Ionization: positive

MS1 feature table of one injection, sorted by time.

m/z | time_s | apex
654.337 | 881 | 1.7e1
244.891 | 881 | 1.2e1
366.318 | 881 | 9.1e0
565.542 | 881 | 8.1e0
436.374 | 882 | 9.1e0
114.017 | 882 | 1.1e1
639.316 | 883 | 1.0e1
311.257 | 884 | 4.9e1
245.885 | 884 | 2.6e1
548.505 | 884 | 1.7e1
550.532 | 884 | 1.6e1
110.020 | 884 | 1.5e1
452.421 | 884 | 1.1e1
546.504 | 884 | 8.8e0
592.561 | 884 | 1.7e1
622.613 | 884 | 1.5e1
660.632 | 884 | 1.2e1
102.128 | 884 | 1.1e1
338.348 | 884 | 1.0e1
186.980 | 885 | 4.3e1
284.909 | 885 | 3.0e1
642.574 | 885 | 1.1e1
156.988 | 885 | 7.3e0
167.986 | 885 | 6.1e0
270.096 | 885 | 3.9e1
241.888 | 885 | 2.1e1
466.430 | 885 | 1.9e1
624.648 | 885 | 1.3e1
636.635 | 885 | 1.2e1
478.435 | 885 | 1.1e1
302.977 | 886 | 2.3e1
117.957 | 886 | 1.6e1
141.978 | 886 | 5.3e1
605.579 | 886 | 7.5e0
541.204 | 887 | 5.2e1
101.007 | 887 | 1.2e1
165.993 | 887 | 1.7e1
494.805 | 887 | 1.1e1
535.495 | 887 | 1.0e1
244.883 | 888 | 1.4e1
467.265 | 888 | 2.9e1
271.091 | 888 | 1.9e1
620.607 | 888 | 1.8e1
223.987 | 889 | 2.3e1
540.199 | 889 | 1.8e1
182.192 | 889 | 1.6e1
530.464 | 889 | 1.1e1
117.963 | 889 | 1.1e1
532.500 | 889 | 9.1e0
927.260 | 889 | 9.1e0
543.186 | 889 | 1.4e1
509.490 | 889 | 1.2e1
527.544 | 889 | 7.1e0
449.255 | 890 | 2.4e1
580.577 | 890 | 2.3e1
602.561 | 890 | 1.8e1
241.887 | 890 | 1.7e1
576.545 | 890 | 1.5e1
244.891 | 890 | 1.5e1
452.397 | 890 | 1.5e1
467.277 | 890 | 3.0e1
113.962 | 890 | 1.0e1
302.977 | 891 | 2.9e1
101.073 | 891 | 2.9e1
552.548 | 891 | 1.8e1
636.639 | 891 | 1.5e1
660.627 | 891 | 1.3e1
511.494 | 891 | 1.2e1
481.451 | 891 | 9.1e0
137.966 | 891 | 8.1e0
187.983 | 891 | 7.1e0
182.960 | 892 | 3.4e1
466.260 | 892 | 3.3e1
644.603 | 892 | 1.5e1
182.185 | 892 | 1.4e1
540.191 | 892 | 1.3e1
492.441 | 892 | 1.2e1
110.016 | 892 | 1.9e1
554.563 | 892 | 1.8e1
380.333 | 892 | 1.4e1
857.512 | 892 | 6.1e0
284.915 | 893 | 3.6e1
506.474 | 893 | 2.4e1
522.494 | 893 | 1.7e1
101.508 | 893 | 1.6e1
639.134 | 893 | 1.6e1
304.973 | 893 | 1.4e1
614.581 | 893 | 7.1e0
103.958 | 893 | 7.1e0
967.527 | 893 | 6.1e0
704.681 | 893 | 6.1e0
245.880 | 894 | 4.4e1
592.568 | 894 | 2.3e1
685.122 | 894 | 1.6e1
658.616 | 894 | 1.5e1
641.116 | 894 | 1.4e1
651.641 | 894 | 1.2e1
478.419 | 894 | 1.2e1
156.991 | 894 | 1.2e1
687.123 | 894 | 1.2e1
282.281 | 894 | 4.0e1
622.616 | 894 | 2.3e1
494.462 | 894 | 1.9e1
672.635 | 894 | 1.3e1
270.095 | 895 | 2.9e1
588.539 | 895 | 2.3e1
494.470 | 895 | 2.1e1
526.520 | 895 | 1.8e1
553.553 | 895 | 1.4e1
578.197 | 895 | 1.1e1
101.967 | 895 | 1.0e1
178.999 | 895 | 6.1e0
637.309 | 895 | 6.1e0
541.188 | 895 | 4.9e1
582.594 | 895 | 2.4e1
314.277 | 895 | 2.3e1
634.611 | 895 | 2.2e1
646.631 | 895 | 1.6e1
586.519 | 895 | 1.4e1
609.587 | 895 | 1.4e1
336.317 | 895 | 9.1e0
302.985 | 896 | 2.8e1
100.960 | 896 | 1.8e1
498.499 | 896 | 2.4e1
540.547 | 896 | 1.8e1
102.505 | 896 | 9.1e0
564.532 | 897 | 2.3e1
482.481 | 897 | 1.5e1
291.887 | 897 | 1.1e1
401.276 | 897 | 7.7e0
592.583 | 897 | 2.3e1
510.503 | 897 | 2.3e1
662.642 | 898 | 2.4e1
114.015 | 898 | 1.6e1
604.590 | 898 | 2.9e1
563.536 | 898 | 1.2e1
508.476 | 899 | 3.3e1
639.147 | 899 | 2.0e1
493.461 | 899 | 1.0e1
652.657 | 899 | 1.6e1
575.535 | 899 | 1.2e1
457.337 | 899 | 8.1e0
182.964 | 900 | 4.4e1
182.187 | 900 | 1.4e1
290.609 | 900 | 1.3e1
183.961 | 900 | 9.1e0
582.224 | 900 | 7.1e0
485.282 | 900 | 2.2e1
560.503 | 900 | 2.2e1
117.961 | 900 | 2.2e1
244.883 | 900 | 2.0e1
241.879 | 900 | 1.7e1
271.089 | 900 | 1.5e1
537.508 | 900 | 1.2e1
580.193 | 900 | 1.0e1
354.334 | 901 | 1.3e1
102.128 | 901 | 8.1e0
550.526 | 901 | 2.7e1
453.783 | 901 | 2.6e1
449.261 | 901 | 2.2e1
100.961 | 901 | 2.0e1
156.991 | 901 | 1.7e1
583.591 | 901 | 1.1e1
182.195 | 902 | 1.4e1
561.519 | 902 | 1.0e1
138.977 | 902 | 3.1e1
620.598 | 902 | 2.6e1
574.529 | 902 | 2.1e1
605.576 | 902 | 1.6e1
103.961 | 902 | 1.6e1
537.518 | 903 | 1.9e1
573.509 | 903 | 1.2e1
380.338 | 903 | 1.2e1
183.959 | 903 | 7.9e0
142.990 | 903 | 3.7e1
256.916 | 903 | 2.7e1
596.597 | 903 | 2.1e1
480.448 | 903 | 2.1e1
650.654 | 903 | 1.9e1
628.570 | 903 | 1.3e1
505.255 | 904 | 5.4e1
144.980 | 904 | 4.5e1
117.964 | 904 | 2.6e1
602.559 | 904 | 2.1e1
558.493 | 904 | 1.6e1
282.279 | 904 | 1.3e1
704.681 | 904 | 1.0e1
539.196 | 904 | 3.2e1
560.513 | 904 | 2.4e1
568.586 | 904 | 2.0e1
302.981 | 904 | 2.0e1
338.345 | 904 | 1.9e1
448.248 | 904 | 1.5e1
506.466 | 905 | 3.0e1
552.539 | 905 | 2.6e1
554.555 | 905 | 2.5e1
577.537 | 905 | 1.7e1
688.678 | 905 | 1.1e1
543.202 | 905 | 2.5e1
542.201 | 905 | 2.5e1
